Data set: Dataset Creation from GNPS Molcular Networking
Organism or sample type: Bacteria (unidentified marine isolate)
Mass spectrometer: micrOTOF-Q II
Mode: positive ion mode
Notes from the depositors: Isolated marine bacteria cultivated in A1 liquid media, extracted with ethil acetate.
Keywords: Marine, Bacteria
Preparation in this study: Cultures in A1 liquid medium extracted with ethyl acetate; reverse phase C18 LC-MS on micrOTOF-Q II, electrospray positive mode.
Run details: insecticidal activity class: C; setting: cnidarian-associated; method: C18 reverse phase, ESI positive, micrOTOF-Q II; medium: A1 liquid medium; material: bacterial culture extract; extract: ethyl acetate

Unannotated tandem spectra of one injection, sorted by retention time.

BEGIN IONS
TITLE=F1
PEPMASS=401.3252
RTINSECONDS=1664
95.084 13
111.005 10
113.094 18
277.218 92
278.219 17
295.220 100
296.232 18
329.183 8
345.196 9
354.201 12
365.306 75
369.226 21
370.217 8
371.203 11
384.212 12
385.216 21
387.307 8
399.321 16
END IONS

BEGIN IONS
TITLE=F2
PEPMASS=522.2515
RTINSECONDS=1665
105.065 5
118.064 21
132.080 40
133.080 6
144.080 6
145.089 6
174.130 47
175.130 9
317.201 5
347.249 100
348.252 33
349.257 6
522.248 31
END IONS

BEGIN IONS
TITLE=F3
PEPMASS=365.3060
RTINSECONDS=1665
91.048 4
117.059 5
118.067 14
119.074 7
132.076 23
133.084 4
144.079 5
145.092 5
158.105 6
174.130 9
278.201 4
295.227 9
317.197 5
319.204 4
332.223 5
347.248 100
348.250 29
363.249 28
END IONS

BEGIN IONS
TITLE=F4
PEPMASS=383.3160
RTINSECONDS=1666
107.069 10
277.225 14
291.235 11
295.231 17
307.166 10
311.152 8
327.179 18
339.194 9
340.187 12
343.213 10
353.197 43
354.212 36
355.216 26
363.227 7
367.205 7
369.233 100
370.224 14
381.212 19
END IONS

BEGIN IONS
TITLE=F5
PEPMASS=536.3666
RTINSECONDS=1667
118.063 15
132.079 22
174.130 29
265.136 12
321.198 8
347.242 16
361.228 7
363.244 18
448.238 16
462.254 8
463.260 29
464.264 13
478.283 100
479.288 40
480.290 9
504.299 6
519.321 8
534.348 53
END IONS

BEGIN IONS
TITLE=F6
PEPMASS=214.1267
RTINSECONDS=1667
91.043 42
115.049 100
117.076 30
128.040 23
131.135 17
143.070 48
156.071 42
END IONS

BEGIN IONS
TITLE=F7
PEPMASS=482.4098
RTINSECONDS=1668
106.072 7
107.104 4
119.073 6
133.087 9
134.092 35
283.181 71
284.183 4
307.217 26
308.213 13
315.266 4
317.204 5
331.270 5
423.300 12
431.308 5
465.383 49
466.392 11
467.393 6
480.461 100
END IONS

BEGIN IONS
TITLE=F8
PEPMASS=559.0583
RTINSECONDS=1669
133.083 6
174.125 6
309.197 5
386.257 34
387.258 24
398.347 4
403.224 5
423.305 25
504.340 7
526.290 28
527.290 19
528.298 4
541.331 11
541.390 15
542.407 13
543.376 6
556.331 52
557.433 100
END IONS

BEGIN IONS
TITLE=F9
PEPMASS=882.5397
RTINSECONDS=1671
347.248 84
348.250 100
349.256 19
END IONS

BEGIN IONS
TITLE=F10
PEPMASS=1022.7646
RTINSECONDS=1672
117.089 4
174.125 4
347.251 32
348.254 8
349.251 7
363.242 3
387.284 5
388.286 3
423.310 4
507.265 4
520.369 8
542.353 5
556.326 5
751.516 5
887.567 6
1005.739 3
1006.724 5
1022.760 100
END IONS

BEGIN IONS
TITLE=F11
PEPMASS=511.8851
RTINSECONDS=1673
106.061 28
110.058 22
134.101 20
301.276 22
305.240 19
311.293 31
327.199 25
336.228 21
338.203 19
387.299 30
452.273 24
479.313 35
480.331 31
495.372 21
497.364 25
509.308 21
509.518 100
510.258 40
END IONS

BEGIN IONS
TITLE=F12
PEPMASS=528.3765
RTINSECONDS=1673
117.094 36
174.129 21
291.225 60
301.157 27
327.203 100
329.193 26
343.213 18
355.203 21
357.228 75
359.217 45
471.206 37
472.207 29
476.239 19
500.303 43
509.396 64
510.397 36
526.430 58
526.520 49
END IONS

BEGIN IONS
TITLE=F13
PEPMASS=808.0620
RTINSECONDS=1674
103.050 36
347.240 92
348.255 63
365.238 65
366.252 39
377.213 47
385.250 37
387.269 39
423.302 100
445.436 40
463.215 52
526.305 37
556.339 57
557.428 41
717.506 53
772.531 61
793.468 48
808.071 68
END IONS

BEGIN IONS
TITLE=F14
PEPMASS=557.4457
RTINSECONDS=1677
105.067 8
293.161 5
345.105 4
347.249 10
371.235 4
373.213 5
381.202 5
387.258 5
423.322 9
424.315 5
526.278 12
527.279 7
528.284 4
541.419 12
542.402 12
554.543 5
555.350 13
557.442 100
END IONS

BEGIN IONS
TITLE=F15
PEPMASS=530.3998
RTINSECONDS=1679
105.068 22
291.231 100
305.242 19
311.185 43
345.209 22
357.229 25
359.210 30
365.135 34
448.229 20
476.267 40
477.269 18
478.289 36
485.338 20
500.322 19
513.380 35
514.383 34
528.293 26
528.459 46
END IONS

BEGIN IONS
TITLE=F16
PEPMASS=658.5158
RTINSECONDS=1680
304.162 9
315.289 13
319.182 85
320.186 22
329.206 12
331.219 10
345.226 9
459.281 42
460.279 20
476.273 16
477.269 13
490.287 56
491.282 23
552.245 9
641.483 39
642.485 30
656.357 9
658.507 100
END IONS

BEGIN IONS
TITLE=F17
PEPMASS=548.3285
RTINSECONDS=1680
271.225 16
361.237 9
369.228 27
370.233 11
377.215 31
476.268 24
477.281 9
490.277 23
491.271 10
494.274 12
504.325 8
530.318 28
531.312 12
532.320 19
533.325 10
546.348 98
546.523 12
548.331 100
END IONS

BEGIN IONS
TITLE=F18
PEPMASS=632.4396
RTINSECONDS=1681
174.126 4
291.227 8
331.226 4
335.268 4
336.258 4
351.225 4
353.219 5
401.209 5
511.332 4
519.308 6
520.312 5
526.293 4
574.420 5
617.406 6
629.354 5
630.393 9
630.544 5
632.433 100
END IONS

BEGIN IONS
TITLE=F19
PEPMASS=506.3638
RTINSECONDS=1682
118.064 24
132.075 33
133.089 23
273.212 14
328.239 18
349.185 17
371.230 20
375.216 14
386.263 15
389.241 15
393.290 15
448.171 13
471.292 21
488.350 14
490.277 14
491.281 16
504.236 28
504.459 100
END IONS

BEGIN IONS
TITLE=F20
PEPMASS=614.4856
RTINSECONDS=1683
133.083 9
291.229 17
313.191 7
315.284 7
327.206 14
335.255 7
343.214 6
347.245 15
415.256 100
416.249 19
425.243 6
462.246 7
525.376 24
597.450 36
598.458 13
601.421 26
612.334 22
614.477 69
END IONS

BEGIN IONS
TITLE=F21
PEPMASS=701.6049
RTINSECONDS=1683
116.048 4
130.160 21
271.220 28
272.218 5
359.245 6
367.232 5
371.249 6
464.321 4
503.306 26
504.316 5
512.216 4
565.525 4
685.518 6
689.471 5
698.587 4
699.353 6
699.564 8
701.595 100
END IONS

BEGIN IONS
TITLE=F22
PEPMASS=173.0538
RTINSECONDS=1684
93.054 45
101.040 51
102.042 95
102.086 63
103.056 64
105.067 38
106.010 15
106.055 28
116.056 71
117.057 94
118.061 62
127.038 45
130.063 90
132.074 90
141.060 56
143.077 52
144.083 100
146.092 38
END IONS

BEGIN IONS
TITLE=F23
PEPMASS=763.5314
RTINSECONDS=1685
117.089 32
133.085 81
296.199 30
305.740 41
317.697 44
327.765 25
347.250 51
387.278 100
388.278 50
401.261 93
423.315 25
544.343 27
574.377 95
576.380 31
592.371 82
755.010 36
755.510 37
761.464 64
END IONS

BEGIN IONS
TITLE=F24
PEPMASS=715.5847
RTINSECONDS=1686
107.085 2
130.159 8
155.156 5
174.132 2
272.221 2
319.174 3
339.110 1
347.248 2
371.236 2
385.246 1
387.277 2
409.338 1
523.483 1
582.315 1
663.437 1
703.428 2
713.574 1
715.582 100
END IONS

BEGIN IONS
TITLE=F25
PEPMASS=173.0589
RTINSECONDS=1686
92.049 19
102.048 33
102.853 8
103.049 18
115.055 50
117.059 100
118.102 26
128.041 6
130.070 23
132.080 28
143.076 32
144.079 29
145.134 25
155.059 34
END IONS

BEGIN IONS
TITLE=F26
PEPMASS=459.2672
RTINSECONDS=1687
272.170 16
333.217 5
371.203 19
372.181 16
387.210 23
388.215 7
401.227 9
413.229 5
417.245 5
429.222 26
430.222 10
443.256 8
444.255 8
445.250 17
456.450 13
457.310 30
457.456 18
459.263 100
END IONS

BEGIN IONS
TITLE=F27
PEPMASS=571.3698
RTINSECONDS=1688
285.192 20
291.233 19
302.142 10
313.191 100
314.197 19
315.168 7
331.261 8
335.261 23
337.200 14
355.211 31
371.229 34
372.228 9
398.242 18
481.353 22
486.312 20
487.323 7
553.428 7
557.403 30
END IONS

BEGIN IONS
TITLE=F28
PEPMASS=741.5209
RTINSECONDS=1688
285.283 40
305.162 22
306.154 19
306.245 27
319.175 39
327.765 24
329.305 33
347.265 25
349.766 34
359.251 44
363.238 20
371.235 26
551.502 92
552.503 43
732.988 23
733.509 23
738.490 100
739.477 98
END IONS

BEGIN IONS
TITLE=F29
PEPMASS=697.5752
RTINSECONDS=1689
130.153 3
143.075 3
155.153 4
265.129 2
271.218 3
347.242 8
348.253 8
371.252 2
386.259 2
445.268 2
468.340 2
522.312 2
534.362 2
640.297 2
643.263 6
658.286 2
695.437 4
697.568 100
END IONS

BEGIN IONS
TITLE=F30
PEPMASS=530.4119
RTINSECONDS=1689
105.069 13
271.151 24
287.226 10
291.233 100
292.234 16
293.175 16
311.188 50
312.195 15
331.267 28
347.244 17
357.234 10
359.220 14
387.237 11
397.291 11
437.326 19
513.375 43
514.380 10
528.467 18
END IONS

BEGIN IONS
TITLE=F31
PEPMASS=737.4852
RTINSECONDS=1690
305.163 16
319.177 7
347.241 10
351.205 13
359.247 34
360.251 12
387.283 30
388.275 10
532.336 6
546.341 6
547.344 9
548.360 5
551.499 17
562.379 16
719.454 7
734.482 6
735.467 17
737.476 100
END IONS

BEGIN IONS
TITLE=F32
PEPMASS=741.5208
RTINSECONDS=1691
117.088 11
133.085 14
285.285 12
319.184 27
327.763 20
328.257 12
329.302 23
347.248 29
349.777 16
359.253 13
415.240 11
551.505 51
552.493 22
733.005 38
733.511 21
738.475 24
739.468 33
741.518 100
END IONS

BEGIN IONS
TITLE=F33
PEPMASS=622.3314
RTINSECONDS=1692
355.217 12
356.216 8
371.249 100
372.250 25
373.248 5
380.339 8
386.269 22
387.273 7
449.208 24
450.207 9
620.314 4
620.442 5
622.332 16
END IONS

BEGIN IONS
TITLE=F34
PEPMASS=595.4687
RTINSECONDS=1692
109.101 1
315.145 2
347.250 2
371.208 1
387.264 1
403.266 1
435.152 1
439.275 1
468.329 10
469.322 3
550.409 2
554.047 1
575.375 2
577.391 1
592.468 2
593.363 8
593.541 6
595.463 100
END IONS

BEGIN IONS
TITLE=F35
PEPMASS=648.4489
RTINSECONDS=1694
119.991 7
347.244 2
355.210 2
357.258 2
371.251 2
375.183 2
378.159 6
379.158 2
379.975 2
412.326 5
413.316 4
521.250 2
617.415 2
629.375 3
631.421 3
645.400 5
646.420 5
648.448 100
END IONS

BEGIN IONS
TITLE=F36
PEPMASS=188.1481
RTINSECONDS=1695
100.109 17
102.040 10
103.049 100
104.984 10
115.052 14
116.055 32
117.061 48
124.070 22
129.068 21
130.060 50
130.162 16
131.080 18
143.104 8
144.090 32
145.133 25
155.075 22
173.076 19
END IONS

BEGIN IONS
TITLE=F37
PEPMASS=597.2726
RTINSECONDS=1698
252.102 6
290.176 9
291.189 4
315.151 8
316.157 10
317.163 29
318.172 6
331.181 51
332.185 13
416.273 21
417.275 7
430.285 100
431.283 24
468.341 8
472.188 7
498.162 5
595.465 77
597.277 24
END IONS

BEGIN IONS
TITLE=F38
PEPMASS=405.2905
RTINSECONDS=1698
106.077 29
110.095 25
115.067 24
118.061 55
129.016 21
130.064 21
131.074 24
132.079 77
174.127 77
276.157 23
348.233 29
355.210 23
357.216 27
359.254 35
387.272 25
388.235 22
389.255 26
403.306 100
END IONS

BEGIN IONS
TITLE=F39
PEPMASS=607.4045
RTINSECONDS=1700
118.064 8
132.082 10
174.138 10
272.201 70
348.240 5
355.217 7
371.247 23
385.266 25
387.262 5
429.284 12
443.308 32
444.310 6
482.319 7
483.319 6
574.371 5
604.341 5
605.369 6
607.396 100
END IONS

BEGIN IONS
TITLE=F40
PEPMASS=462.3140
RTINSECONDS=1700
118.064 16
132.081 14
133.081 6
134.095 5
174.130 5
290.119 9
337.228 100
338.229 18
339.236 6
423.231 6
460.395 12
END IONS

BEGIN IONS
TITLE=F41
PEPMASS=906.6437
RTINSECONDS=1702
263.257 58
301.045 70
340.223 64
347.263 78
357.105 57
376.308 54
387.280 86
421.287 61
423.285 53
430.074 100
493.219 54
516.283 62
641.502 63
696.462 53
757.348 63
773.473 67
791.440 59
873.490 54
END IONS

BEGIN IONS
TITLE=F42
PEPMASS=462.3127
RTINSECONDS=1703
118.065 16
132.081 14
174.128 9
337.227 100
338.230 17
423.239 5
END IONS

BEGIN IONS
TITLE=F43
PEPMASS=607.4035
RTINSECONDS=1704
105.066 3
118.069 7
130.164 3
132.079 10
174.130 19
175.141 3
270.033 4
272.200 10
371.240 3
443.298 3
482.317 15
483.315 6
484.313 2
535.355 3
553.363 4
605.361 4
605.544 5
607.400 100
END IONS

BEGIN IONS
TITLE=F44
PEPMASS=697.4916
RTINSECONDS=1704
116.053 16
361.083 100
362.085 23
363.082 7
402.108 6
END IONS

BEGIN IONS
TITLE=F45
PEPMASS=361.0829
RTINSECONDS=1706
106.063 11
116.056 29
117.058 22
118.064 11
130.068 10
259.120 15
274.150 14
290.145 18
305.165 40
313.172 20
315.178 11
327.189 14
329.203 10
331.201 25
333.185 14
339.723 10
345.235 16
359.246 100
END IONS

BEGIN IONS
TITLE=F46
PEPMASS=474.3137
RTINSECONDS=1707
134.095 11
349.227 100
350.228 24
474.313 4
END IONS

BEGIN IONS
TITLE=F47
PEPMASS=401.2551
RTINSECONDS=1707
317.201 12
329.166 21
330.172 18
333.234 23
343.179 19
345.196 53
346.201 13
355.194 39
356.193 46
369.217 14
371.217 100
372.223 29
373.220 13
383.242 11
385.242 23
386.240 15
387.253 17
399.292 14
END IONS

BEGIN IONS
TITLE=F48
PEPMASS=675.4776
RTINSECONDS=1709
116.052 56
117.088 23
133.084 50
265.174 30
283.172 25
285.279 65
295.690 34
309.185 29
327.754 29
329.301 100
344.241 28
349.772 25
353.211 39
397.241 22
568.852 31
659.460 34
666.966 53
667.456 32
END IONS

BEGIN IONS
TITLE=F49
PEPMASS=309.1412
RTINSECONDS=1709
91.051 40
92.051 5
102.045 5
105.065 7
106.068 33
115.048 6
117.058 42
118.064 100
130.068 9
131.065 6
132.079 16
144.082 16
159.100 4
174.125 12
253.071 11
280.705 9
307.140 6
309.144 88
END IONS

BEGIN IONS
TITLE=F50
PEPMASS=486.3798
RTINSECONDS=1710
105.067 24
121.071 15
134.095 10
267.160 16
287.233 13
291.232 68
305.243 14
325.201 10
333.159 10
335.261 30
336.260 14
343.215 15
347.176 19
363.205 100
364.211 14
469.351 47
470.359 12
484.487 21
END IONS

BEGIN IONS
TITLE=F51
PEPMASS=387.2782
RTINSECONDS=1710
315.184 4
327.184 6
340.194 4
341.201 8
342.208 8
343.218 4
353.199 11
354.205 9
355.217 12
356.218 9
357.229 20
358.233 3
369.231 28
370.232 15
371.244 16
372.250 5
385.263 49
387.279 100
END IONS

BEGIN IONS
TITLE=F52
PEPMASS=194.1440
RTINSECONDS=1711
89.031 18
91.053 16
102.040 12
103.049 56
113.034 9
115.057 55
116.056 12
117.058 100
129.070 18
130.059 48
131.071 51
139.052 10
142.067 15
143.075 14
144.083 20
156.084 12
157.085 15
158.093 15
END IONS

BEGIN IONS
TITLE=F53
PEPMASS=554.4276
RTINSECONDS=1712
255.231 100
256.231 25
299.257 9
305.151 7
327.205 8
353.195 8
359.246 10
371.231 19
387.287 17
417.185 34
418.188 15
521.312 7
537.395 25
538.389 8
539.405 11
551.586 10
552.324 13
552.538 22
END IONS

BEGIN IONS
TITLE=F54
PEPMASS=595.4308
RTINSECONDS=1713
117.086 3
132.078 6
145.087 3
174.127 9
175.122 3
255.231 2
317.163 7
331.193 5
406.228 2
416.263 4
422.303 4
430.290 12
431.286 3
513.272 2
575.364 2
593.378 3
593.539 9
595.432 100
END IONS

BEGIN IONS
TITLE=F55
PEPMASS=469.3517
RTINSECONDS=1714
106.069 20
256.200 17
289.136 52
300.106 20
303.150 17
304.156 71
341.122 15
345.191 28
359.200 15
360.218 56
377.163 15
415.101 58
415.318 35
435.281 16
466.434 51
467.300 20
467.443 100
469.346 45
END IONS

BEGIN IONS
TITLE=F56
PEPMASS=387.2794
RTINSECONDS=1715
315.185 3
329.199 3
340.193 2
341.203 8
342.209 9
343.215 2
353.201 2
354.208 3
355.214 10
356.223 7
357.231 17
358.234 5
369.231 6
370.237 3
371.247 14
372.251 6
385.263 11
387.280 100
END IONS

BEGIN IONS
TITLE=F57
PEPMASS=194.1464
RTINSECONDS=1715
89.034 9
103.052 16
115.053 74
116.058 29
117.058 100
118.062 34
128.060 25
129.065 14
130.065 96
131.072 70
132.077 28
142.066 10
143.074 46
144.080 38
156.081 22
157.089 10
158.096 45
172.115 8
END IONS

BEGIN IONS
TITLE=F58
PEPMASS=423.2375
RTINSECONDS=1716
393.193 36
394.199 11
403.275 23
404.277 15
408.218 100
409.219 23
410.236 4
421.291 4
END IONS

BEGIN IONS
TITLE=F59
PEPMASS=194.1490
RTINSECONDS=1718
89.034 9
103.052 17
115.053 69
116.057 22
117.057 100
118.063 26
128.059 18
129.065 14
130.064 90
131.071 58
132.078 21
142.065 14
143.073 52
144.080 37
156.080 16
157.087 12
158.098 49
172.113 14
END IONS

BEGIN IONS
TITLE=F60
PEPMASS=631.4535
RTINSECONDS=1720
117.088 18
133.081 42
285.280 21
309.187 24
329.315 22
355.205 22
371.248 30
385.260 19
387.279 100
388.275 35
395.361 46
396.366 27
397.262 22
413.376 90
414.378 50
481.348 26
615.445 23
631.446 31
END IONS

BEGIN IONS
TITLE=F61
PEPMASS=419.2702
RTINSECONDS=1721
295.225 15
317.167 15
333.196 25
343.213 15
355.185 12
357.192 16
365.306 13
370.210 15
371.216 29
372.219 14
386.232 12
387.234 100
388.241 35
401.255 34
402.242 25
403.266 33
417.255 16
419.275 36
END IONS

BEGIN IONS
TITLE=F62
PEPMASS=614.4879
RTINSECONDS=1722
265.158 10
315.286 22
357.206 9
371.246 15
372.245 13
387.278 67
388.279 19
399.229 11
415.260 39
481.308 8
554.422 10
586.339 10
597.457 100
598.454 60
599.449 12
612.364 14
612.512 8
614.483 90
END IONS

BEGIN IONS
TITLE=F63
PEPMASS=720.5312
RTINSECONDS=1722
291.226 7
335.260 10
336.270 5
347.243 11
372.252 6
375.240 18
387.281 27
388.280 12
443.268 8
548.366 20
549.358 7
569.397 26
570.408 12
677.452 5
703.494 26
704.494 7
718.498 6
720.525 100
END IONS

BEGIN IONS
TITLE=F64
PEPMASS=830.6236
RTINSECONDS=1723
255.218 8
279.715 9
314.782 8
347.248 7
357.275 8
371.206 8
387.270 54
388.279 35
403.257 9
404.263 11
408.215 8
409.876 7
418.300 7
445.346 12
753.404 8
814.585 16
816.411 8
830.618 100
END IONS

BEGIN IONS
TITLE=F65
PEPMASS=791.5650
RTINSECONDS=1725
387.278 100
388.284 45
389.289 7
445.320 28
446.322 26
560.406 15
561.400 12
605.549 18
618.435 27
619.439 18
END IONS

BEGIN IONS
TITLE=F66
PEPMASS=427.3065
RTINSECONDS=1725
105.071 9
106.068 2
118.061 1
260.123 1
265.248 1
283.041 1
324.191 1
325.192 1
326.285 2
347.241 1
371.237 1
387.269 2
391.356 1
396.240 1
398.383 1
410.230 1
425.292 4
427.301 100
END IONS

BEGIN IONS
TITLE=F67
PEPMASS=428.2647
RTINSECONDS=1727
103.052 9
105.068 78
131.074 6
144.092 5
260.120 12
270.216 10
300.274 8
302.191 6
311.296 6
324.193 7
325.196 6
355.286 6
356.244 5
367.326 5
411.258 6
413.156 10
415.250 5
426.411 100
END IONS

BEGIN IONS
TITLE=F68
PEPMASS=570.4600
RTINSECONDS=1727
133.082 14
271.268 18
285.193 16
291.225 10
302.141 14
303.151 12
313.191 81
314.193 12
315.291 16
371.228 100
372.238 15
398.242 45
486.308 11
553.428 98
554.437 42
567.617 15
568.339 11
570.455 70
END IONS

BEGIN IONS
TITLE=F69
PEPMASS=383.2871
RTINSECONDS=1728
109.093 5
174.132 5
320.218 5
343.198 11
352.302 6
353.200 11
354.222 14
355.212 11
363.238 5
364.358 100
365.335 53
366.214 5
366.325 26
367.321 9
369.234 40
370.243 7
371.238 9
381.184 13
END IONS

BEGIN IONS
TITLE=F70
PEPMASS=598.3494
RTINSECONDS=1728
106.064 6
132.076 9
174.132 13
316.167 9
331.212 20
332.207 9
345.237 18
346.237 7
347.243 9
385.223 23
425.224 100
426.229 27
427.221 13
462.337 6
488.301 7
582.314 11
596.347 21
598.350 67
END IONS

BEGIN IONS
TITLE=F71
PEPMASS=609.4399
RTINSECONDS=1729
133.086 32
265.166 16
272.201 100
273.203 17
285.280 34
297.230 15
309.194 19
329.306 36
353.209 18
357.278 17
371.240 17
385.262 30
397.239 20
429.287 29
443.305 43
482.323 18
600.922 15
607.393 57
END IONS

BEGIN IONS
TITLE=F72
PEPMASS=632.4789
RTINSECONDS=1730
121.065 15
133.083 16
269.172 31
291.229 38
305.256 15
331.256 14
335.259 56
336.266 15
355.211 60
356.208 22
380.324 27
481.351 48
482.365 28
539.382 17
615.450 100
616.438 52
617.439 15
630.382 16
END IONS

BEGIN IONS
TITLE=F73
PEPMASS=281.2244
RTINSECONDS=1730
91.049 10
98.089 19
105.071 11
106.071 4
112.108 24
113.126 5
117.056 5
118.083 5
128.147 11
130.164 7
147.084 5
149.027 7
237.235 4
264.085 4
272.147 6
273.123 5
279.717 3
281.226 100
END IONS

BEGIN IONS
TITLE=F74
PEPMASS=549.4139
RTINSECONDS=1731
105.063 22
117.095 49
291.214 44
292.219 25
321.183 30
331.214 30
347.236 40
349.263 39
385.271 22
407.294 49
413.250 28
462.339 24
465.357 24
492.288 23
494.310 100
546.532 24
547.260 55
547.521 27
END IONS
